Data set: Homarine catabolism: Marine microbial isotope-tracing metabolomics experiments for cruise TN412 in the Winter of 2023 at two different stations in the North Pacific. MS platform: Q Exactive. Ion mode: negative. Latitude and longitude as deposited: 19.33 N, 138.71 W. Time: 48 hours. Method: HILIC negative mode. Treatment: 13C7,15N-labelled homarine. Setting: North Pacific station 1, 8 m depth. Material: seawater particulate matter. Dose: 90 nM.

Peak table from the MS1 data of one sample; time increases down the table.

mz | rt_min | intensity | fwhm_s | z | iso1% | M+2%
152.986 | 14.30 | 4.0e4 | 8 | - | - | -
107.024 | 14.30 | 3.5e4 | 10 | - | - | -
284.268 | 14.30 | 2.7e4 | 11 | - | - | -
312.902 | 14.30 | 2.6e4 | 10 | - | - | -
116.959 | 14.32 | 2.0e4 | 12 | - | - | -
107.035 | 14.33 | 1.6e5 | 8 | - | - | -
91.029 | 14.33 | 1.4e5 | 10 | - | - | -
190.974 | 14.33 | 1.3e5 | 115 | - | - | -
133.984 | 14.33 | 1.1e5 | 101 | - | - | -
256.947 | 14.33 | 7.1e4 | 111 | - | - | -
145.051 | 14.33 | 7.1e4 | 6 | - | - | -
61.027 | 14.33 | 6.9e4 | 19 | - | - | -
157.051 | 14.33 | 6.5e4 | 12 | - | - | -
134.035 | 14.33 | 5.5e4 | 19 | - | - | -
90.009 | 14.33 | 4.5e4 | 13 | - | - | -
122.035 | 14.33 | 4.2e4 | 21 | - | - | -
171.067 | 14.33 | 4.1e4 | 8 | - | - | -
159.067 | 14.33 | 3.6e4 | 8 | - | - | -
206.937 | 14.33 | 2.7e4 | 7 | - | - | -
96.008 | 14.33 | 2.4e4 | 8 | - | - | -
120.056 | 14.35 | 6.0e4 | 6 | - | - | -
130.040 | 14.35 | 5.3e4 | 12 | - | - | -
163.062 | 14.35 | 4.4e4 | 8 | - | - | -
123.055 | 14.35 | 4.1e4 | 8 | - | - | -
131.035 | 14.35 | 3.9e4 | 11 | - | - | -
150.067 | 14.35 | 3.7e4 | 11 | - | - | -
346.877 | 14.35 | 2.7e4 | 10 | - | - | -
230.967 | 14.38 | 3.3e4 | 15 | - | - | -
93.017 | 14.38 | 2.9e4 | 12 | - | - | -
61.017 | 14.39 | 1.7e5 | 8 | - | - | -
214.934 | 14.39 | 6.2e4 | 54 | - | - | -
222.915 | 14.39 | 5.4e4 | 51 | - | - | -
264.928 | 14.39 | 4.1e4 | 53 | - | - | -
112.985 | 14.39 | 3.7e4 | 67 | - | - | -
212.132 | 14.41 | 4.6e4 | 54 | - | - | -
199.170 | 14.43 | 3.7e4 | 32 | - | - | -
181.958 | 14.43 | 3.6e4 | 13 | - | - | -
362.912 | 14.43 | 2.3e4 | 9 | - | - | -
82.960 | 14.44 | 3.0e4 | 9 | - | - | -
157.123 | 14.46 | 1.3e5 | 215 | - | - | -
138.019 | 14.46 | 5.0e4 | 43 | - | - | -
298.904 | 14.46 | 3.9e4 | 7 | - | - | -
107.049 | 14.46 | 2.9e4 | 17 | - | - | -
114.935 | 14.46 | 2.3e4 | 15 | - | - | -
238.949 | 14.47 | 1.2e5 | 113 | - | - | -
235.121 | 14.47 | 2.9e4 | 8 | - | - | -
256.911 | 14.47 | 2.6e4 | 14 | - | - | -
265.910 | 14.47 | 2.6e4 | 7 | - | - | -
109.040 | 14.49 | 1.4e5 | 5 | - | - | -
156.942 | 14.49 | 1.2e5 | 119 | - | - | -
132.056 | 14.49 | 8.0e4 | 4 | - | - | -
272.925 | 14.49 | 5.0e4 | 15 | - | - | -
226.904 | 14.49 | 2.9e4 | 28 | - | - | -
208.950 | 14.49 | 2.8e4 | 6 | - | - | -
214.082 | 14.51 | 1.1e5 | 6 | - | - | -
215.010 | 14.51 | 3.1e4 | 7 | - | - | -
80.011 | 14.51 | 2.9e4 | 5 | - | - | -
322.919 | 14.52 | 5.4e4 | 69 | - | - | -
123.901 | 14.52 | 3.9e4 | 20 | - | - | -
141.966 | 14.54 | 4.5e4 | 127 | - | - | -
283.629 | 14.54 | 3.4e4 | 15 | - | - | -
99.925 | 14.54 | 2.3e4 | 7 | - | - | -
107.035 | 14.55 | 1.5e5 | 7 | - | - | -
198.956 | 14.55 | 9.4e4 | 113 | - | - | -
206.937 | 14.55 | 3.7e4 | 13 | - | - | -
90.009 | 14.55 | 3.0e4 | 4 | - | - | -
258.944 | 14.55 | 3.0e4 | 10 | - | - | -
130.040 | 14.55 | 2.9e4 | 7 | - | - | -
148.051 | 14.55 | 2.6e4 | 7 | - | - | -
121.051 | 14.57 | 3.4e4 | 7 | - | - | -
150.959 | 14.57 | 3.1e4 | 20 | - | - | -
180.958 | 14.58 | 2.1e5 | 124 | 1 | 19 | 18
172.976 | 14.58 | 1.8e5 | 115 | - | - | -
246.930 | 14.58 | 9.0e4 | 105 | - | - | -
188.954 | 14.58 | 6.2e4 | 101 | - | - | -
117.928 | 14.58 | 5.3e4 | 34 | - | - | -
157.012 | 14.58 | 3.7e4 | 22 | - | - | -
312.902 | 14.58 | 3.1e4 | 8 | - | - | -
134.894 | 14.60 | 3.4e4 | 31 | - | - | -
116.959 | 14.60 | 3.1e4 | 9 | - | - | -
135.970 | 14.65 | 2.5e4 | 11 | - | - | -
166.957 | 14.65 | 2.4e4 | 10 | - | - | -
107.035 | 14.68 | 1.2e5 | 4 | - | - | -
120.056 | 14.68 | 5.9e4 | 8 | - | - | -
82.040 | 14.68 | 5.2e4 | 9 | - | - | -
215.009 | 14.68 | 2.6e4 | 10 | - | - | -
162.959 | 14.69 | 4.9e4 | 38 | - | - | -
109.040 | 14.71 | 1.9e5 | 7 | - | - | -
65.013 | 14.71 | 1.4e5 | 7 | - | - | -
91.029 | 14.71 | 1.3e5 | 7 | - | - | -
68.013 | 14.71 | 9.8e4 | 10 | - | - | -
92.024 | 14.71 | 8.6e4 | 9 | - | - | -
148.051 | 14.71 | 8.1e4 | 4 | - | - | -
145.051 | 14.71 | 7.4e4 | 7 | - | - | -
61.027 | 14.71 | 6.7e4 | 26 | - | - | -
142.962 | 14.71 | 5.1e4 | 109 | - | - | -
163.062 | 14.71 | 4.9e4 | 5 | - | - | -
157.051 | 14.71 | 4.5e4 | 5 | - | - | -
81.045 | 14.71 | 4.5e4 | 15 | - | - | -
82.960 | 14.71 | 2.5e4 | 8 | - | - | -
